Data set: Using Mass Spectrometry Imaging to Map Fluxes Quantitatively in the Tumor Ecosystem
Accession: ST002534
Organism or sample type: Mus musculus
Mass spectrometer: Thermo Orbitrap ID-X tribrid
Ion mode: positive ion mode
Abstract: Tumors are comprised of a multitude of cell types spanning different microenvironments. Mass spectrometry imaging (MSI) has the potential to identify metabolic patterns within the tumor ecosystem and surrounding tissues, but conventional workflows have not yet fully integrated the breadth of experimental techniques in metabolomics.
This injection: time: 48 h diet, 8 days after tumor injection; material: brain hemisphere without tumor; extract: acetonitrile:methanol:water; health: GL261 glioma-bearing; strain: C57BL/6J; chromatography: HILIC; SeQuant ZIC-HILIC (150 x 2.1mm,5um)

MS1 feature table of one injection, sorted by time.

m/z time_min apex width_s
124.087 15.58 2.3e3 20
161.096 15.58 2.1e3 61
126.055 15.61 5.1e3 22
97.991 15.61 3.3e3 22
414.862 15.61 2.4e3 75
612.783 15.61 2.2e3 33
322.186 15.61 2.1e3 73
116.071 15.65 4.8e3 8
105.954 15.65 4.5e3 10
116.002 15.65 4.3e3 25
96.044 15.65 3.7e3 16
144.065 15.65 3.6e3 14
143.040 15.65 3.4e3 12
592.825 15.65 2.7e3 85
180.102 15.65 2.1e3 37
175.039 15.65 1.9e3 12
259.962 15.65 1.8e3 10
704.863 15.68 6.7e3 116
277.972 15.68 5.4e3 12
197.117 15.68 1.8e3 12
144.984 15.71 9.4e3 16
131.118 15.71 9.1e3 12
114.091 15.71 9.0e3 22
416.864 15.71 1.9e3 14
81.045 15.75 1.3e4 65
139.018 15.75 4.8e3 31
125.107 15.75 4.3e3 18
132.102 15.75 4.2e3 12
157.028 15.78 5.7e3 10
113.071 15.78 5.5e3 61
84.044 15.78 4.9e3 18
102.055 15.78 4.7e3 16
114.055 15.78 3.9e3 25
97.076 15.78 3.1e3 37
145.985 15.81 1.2e4 18
112.051 15.81 9.6e3 27
159.113 15.81 5.2e3 10
109.076 15.81 5.0e3 20
750.805 15.81 3.8e3 41
141.066 15.81 2.5e3 99
143.081 15.81 1.8e3 14
103.956 15.84 1.5e4 20
105.954 15.84 6.5e3 14
